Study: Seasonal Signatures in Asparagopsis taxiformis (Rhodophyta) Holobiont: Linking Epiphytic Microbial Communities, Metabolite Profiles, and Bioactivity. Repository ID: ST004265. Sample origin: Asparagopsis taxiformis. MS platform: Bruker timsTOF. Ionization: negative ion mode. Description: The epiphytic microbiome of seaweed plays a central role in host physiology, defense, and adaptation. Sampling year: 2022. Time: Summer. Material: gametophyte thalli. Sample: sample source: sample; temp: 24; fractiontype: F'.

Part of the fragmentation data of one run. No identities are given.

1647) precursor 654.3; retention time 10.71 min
113.0:56 116.9:13 117.9:8 119.0:34 120.0:4 126.9:4 163.0:100 312.3:47 313.3:5 415.2:5

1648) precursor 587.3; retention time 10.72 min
113.0:11 113.0:13 126.9:15 255.2:27 256.2:13 533.4:100 534.3:13 535.1:14 535.4:21

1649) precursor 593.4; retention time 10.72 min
116.9:26 117.9:11 126.9:11 161.1:24 162.1:9 531.4:11 533.4:100 534.4:45 535.4:12

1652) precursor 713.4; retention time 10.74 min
312.1:1 331.1:3 363.1:2 649.4:5 650.4:2 679.4:2 681.4:2 682.4:2 711.4:2 713.4:100

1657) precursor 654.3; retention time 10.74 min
113.0:19 117.9:4 119.0:44 126.9:12 155.0:5 163.0:100 164.0:5 312.3:36 313.3:9 534.3:4

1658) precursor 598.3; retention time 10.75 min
116.9:11 117.9:6 126.9:9 283.0:12 299.2:16 533.4:100 534.4:45 535.4:30 536.4:15 598.3:9

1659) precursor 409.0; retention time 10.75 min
311.3:38 389.3:80 390.3:100

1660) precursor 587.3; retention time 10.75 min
113.0:40 140.9:21 255.2:56 256.2:45 533.4:100 534.4:49 535.4:60

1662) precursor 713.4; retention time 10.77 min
311.1:1 312.1:1 353.1:1 363.1:2 417.1:1 649.4:5 650.4:2 681.4:1 682.4:1 713.4:100

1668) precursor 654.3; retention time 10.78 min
113.0:19 116.9:6 119.0:61 126.9:11 151.5:4 163.0:100 312.3:50 313.3:5 341.0:4 535.3:4

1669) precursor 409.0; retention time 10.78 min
389.3:92 390.3:100 409.3:48

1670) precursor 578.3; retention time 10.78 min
225.2:65 306.0:42 533.4:100

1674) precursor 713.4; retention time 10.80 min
311.1:2 331.1:2 353.1:2 363.1:4 417.1:2 649.4:6 650.4:3 681.4:2 682.4:2 713.4:100

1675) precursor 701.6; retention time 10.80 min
312.3:5 641.6:100 642.6:51 643.6:11

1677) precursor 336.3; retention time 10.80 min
126.9:5 336.3:100

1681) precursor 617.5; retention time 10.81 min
116.9:38 363.2:89 364.2:29 365.2:14 531.4:100 532.4:42 601.5:79 602.5:35 603.5:9 617.5:32

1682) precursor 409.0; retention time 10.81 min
389.3:100 390.3:86 390.3:52 391.2:53 407.3:56 409.3:34

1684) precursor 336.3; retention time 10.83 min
241.2:5 336.3:100

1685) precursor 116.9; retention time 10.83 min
100.9:44 116.9:100

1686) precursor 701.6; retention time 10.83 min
312.3:5 641.6:100 642.6:50 643.6:17 699.4:3

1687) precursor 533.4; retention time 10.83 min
219.1:2 473.4:100 474.4:43 475.4:10 533.4:7

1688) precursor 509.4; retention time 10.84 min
363.2:100 509.3:70

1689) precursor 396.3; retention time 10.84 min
336.3:100

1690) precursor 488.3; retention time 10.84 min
111.1:24 166.1:97 192.0:67 488.3:100

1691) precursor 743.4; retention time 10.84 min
116.9:9 126.9:19 341.1:7 677.4:7 707.3:7 743.4:100

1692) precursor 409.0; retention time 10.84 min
389.3:100 390.3:47 407.3:63

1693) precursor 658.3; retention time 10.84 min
126.9:77 176.1:36 283.0:36 312.3:46 535.4:46 578.3:100 579.3:41 598.3:79 612.3:50 658.4:53

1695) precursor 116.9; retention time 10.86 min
100.9:43 116.9:100

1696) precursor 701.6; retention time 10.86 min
312.3:5 641.6:100 642.6:49 643.6:11

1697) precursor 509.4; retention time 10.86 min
126.9:31 363.2:100 377.0:32 434.3:35 509.3:43

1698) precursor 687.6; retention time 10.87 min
126.9:9 284.2:4 535.4:3 641.6:100 642.6:53 643.6:11 687.4:4 687.6:5

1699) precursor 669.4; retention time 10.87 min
114.0:12 116.9:51 117.1:13 299.2:15 339.3:42 611.3:23 637.4:13 669.4:100 669.6:11

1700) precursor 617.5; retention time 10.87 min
363.2:89 364.2:17 365.2:10 531.4:73 532.4:32 533.4:8 601.4:100 602.5:36 603.5:10 617.5:45

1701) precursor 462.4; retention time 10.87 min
110.0:7 111.0:7 112.0:100 124.0:9 140.1:7 166.1:66 183.9:5 184.1:56 185.1:8 462.4:81

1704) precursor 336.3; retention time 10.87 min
336.3:100

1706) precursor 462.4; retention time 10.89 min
112.0:100 114.0:3 124.0:16 140.1:4 140.4:2 166.1:82 167.1:9 184.1:70 185.1:7 462.4:87

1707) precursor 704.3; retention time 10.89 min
312.3:12 313.3:3 641.6:17 642.6:100 643.6:48 644.6:15 645.6:3

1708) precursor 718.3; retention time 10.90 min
312.3:100 313.3:22 578.3:2

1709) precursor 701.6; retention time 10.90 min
312.3:4 641.6:100 642.6:45 643.6:12

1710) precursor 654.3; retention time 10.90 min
119.0:6 145.0:12 163.0:4 171.0:11 189.0:18 312.3:3 312.3:100 313.3:19 484.3:32 485.3:5

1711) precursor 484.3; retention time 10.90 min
433.3:100

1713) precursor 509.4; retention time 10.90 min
363.2:69 444.9:52 490.4:37 509.3:100

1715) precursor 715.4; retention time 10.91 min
280.0:4 312.3:100 313.3:4 363.1:5 578.3:8 681.4:7 684.4:7 713.4:31 715.4:19 715.4:13

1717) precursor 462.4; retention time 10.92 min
112.0:83 113.0:5 122.1:3 124.0:16 140.1:6 166.1:66 184.1:80 185.1:5 462.3:3 462.4:100

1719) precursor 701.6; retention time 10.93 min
312.3:3 641.6:100 642.6:52 643.6:12

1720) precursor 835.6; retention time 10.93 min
126.9:19 255.2:70 256.2:6 301.2:100 302.2:18 303.2:7 491.3:10 537.3:7 538.3:9 775.5:7

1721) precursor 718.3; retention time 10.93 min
312.3:100 313.3:18 314.3:2

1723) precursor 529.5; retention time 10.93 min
527.4:6 529.5:100

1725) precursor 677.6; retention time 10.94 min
116.9:17 126.9:100 291.0:17 617.5:38 657.4:18 677.4:50

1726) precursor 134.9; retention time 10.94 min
100.9:10 134.9:100

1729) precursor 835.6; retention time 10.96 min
116.9:14 126.9:8 255.2:80 256.2:11 301.2:100 302.2:19 491.3:16 537.3:21 787.7:7 788.7:7

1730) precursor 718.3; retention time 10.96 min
312.3:100 313.3:21 578.3:3

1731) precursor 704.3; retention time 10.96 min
312.3:9 641.6:8 642.6:100 643.6:46 644.6:10 645.6:3

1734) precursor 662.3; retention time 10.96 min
363.2:36 364.2:16 531.4:46 532.4:16 601.5:27 602.5:13 617.5:100 618.5:15 618.5:38 662.6:7

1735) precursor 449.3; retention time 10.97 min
363.2:100 364.2:41 365.2:7 433.3:49 434.3:30

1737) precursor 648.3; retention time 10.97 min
186.0:100

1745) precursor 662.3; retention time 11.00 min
126.9:10 331.3:8 363.2:27 531.4:31 601.4:36 602.5:11 602.5:7 617.5:100 618.5:6 618.5:21

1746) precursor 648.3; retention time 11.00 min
311.3:100

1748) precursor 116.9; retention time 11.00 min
100.4:1 100.9:38 116.9:100

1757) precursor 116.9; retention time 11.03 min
100.1:1 100.9:34 116.9:100

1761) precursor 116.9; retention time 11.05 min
100.9:29 116.9:100

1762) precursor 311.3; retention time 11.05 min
274.9:2 311.2:3 311.3:100

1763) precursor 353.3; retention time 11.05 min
116.9:7 353.3:6 353.3:9 353.3:100

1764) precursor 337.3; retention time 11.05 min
336.3:15 337.3:100

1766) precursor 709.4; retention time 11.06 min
100.0:18 134.9:39 322.1:17 439.3:21 677.4:100 678.4:30 709.5:20

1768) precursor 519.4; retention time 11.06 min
219.1:5 399.4:5 473.4:100 474.4:39 475.4:6

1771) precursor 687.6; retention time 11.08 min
114.9:3 116.9:12 126.9:4 134.9:4 214.8:4 312.3:3 641.5:3 641.6:100 642.6:49 643.6:15

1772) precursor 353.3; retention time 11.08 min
353.3:100

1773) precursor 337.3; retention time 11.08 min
336.3:9 337.3:100

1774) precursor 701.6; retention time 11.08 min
312.3:4 641.6:100 642.6:39 643.6:11

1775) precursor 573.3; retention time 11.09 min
126.9:100

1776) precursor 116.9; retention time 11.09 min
100.9:41 116.9:100

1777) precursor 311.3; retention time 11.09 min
274.9:3 311.3:100

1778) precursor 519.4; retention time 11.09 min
219.1:7 473.4:100 474.4:37 475.4:8

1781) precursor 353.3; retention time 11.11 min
353.3:2 353.3:100

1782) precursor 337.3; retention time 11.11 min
337.3:100

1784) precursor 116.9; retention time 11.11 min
100.4:1 100.9:39 116.9:100

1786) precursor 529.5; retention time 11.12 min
116.9:4 529.5:100

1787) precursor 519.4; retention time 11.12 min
473.4:5 473.4:100 474.4:33 475.4:5

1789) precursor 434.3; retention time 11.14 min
116.9:27 139.0:56 312.3:64 337.3:100 338.3:31 339.3:27 357.3:28

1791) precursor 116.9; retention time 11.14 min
100.9:39 116.9:100

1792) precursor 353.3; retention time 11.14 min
353.3:100 353.4:3

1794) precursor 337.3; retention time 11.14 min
337.3:100

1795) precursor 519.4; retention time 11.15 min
185.1:5 473.4:100 474.4:37 475.4:7 475.4:9

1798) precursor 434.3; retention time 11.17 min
139.0:34 312.3:100 313.3:43 338.3:31

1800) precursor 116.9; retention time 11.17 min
100.1:1 100.9:32 116.9:100

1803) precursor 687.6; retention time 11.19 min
116.9:3 126.9:4 134.9:7 312.3:5 324.2:4 324.3:3 641.6:100 642.6:53 643.6:11 687.6:3

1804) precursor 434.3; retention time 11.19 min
312.3:100 417.3:35

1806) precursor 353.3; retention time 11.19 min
260.2:4 353.3:3 353.3:100

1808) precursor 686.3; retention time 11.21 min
312.3:3 329.3:3 353.3:4 641.6:100 642.6:21

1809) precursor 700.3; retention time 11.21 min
312.3:8 476.3:2 641.6:100 642.6:28

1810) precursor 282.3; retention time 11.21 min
282.3:69 282.3:100

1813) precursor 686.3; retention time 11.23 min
126.9:3 312.3:8 496.3:3 641.6:100 642.6:27

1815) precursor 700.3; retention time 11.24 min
312.3:11 496.3:3 516.3:2 641.6:100 642.6:32 643.6:2

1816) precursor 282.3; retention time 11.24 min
282.3:100

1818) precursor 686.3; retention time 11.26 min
132.9:3 134.9:3 219.0:3 312.3:5 497.3:3 510.8:3 641.6:100 642.6:17

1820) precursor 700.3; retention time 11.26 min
305.0:3 312.3:10 313.3:5 476.3:2 516.3:2 641.6:100 642.6:33

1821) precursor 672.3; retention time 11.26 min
116.9:8 117.9:5 126.9:2 282.3:100 283.3:7 283.3:16 284.3:2

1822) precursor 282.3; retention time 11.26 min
281.2:100

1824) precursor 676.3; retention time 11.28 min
126.9:80 283.3:100 617.5:84
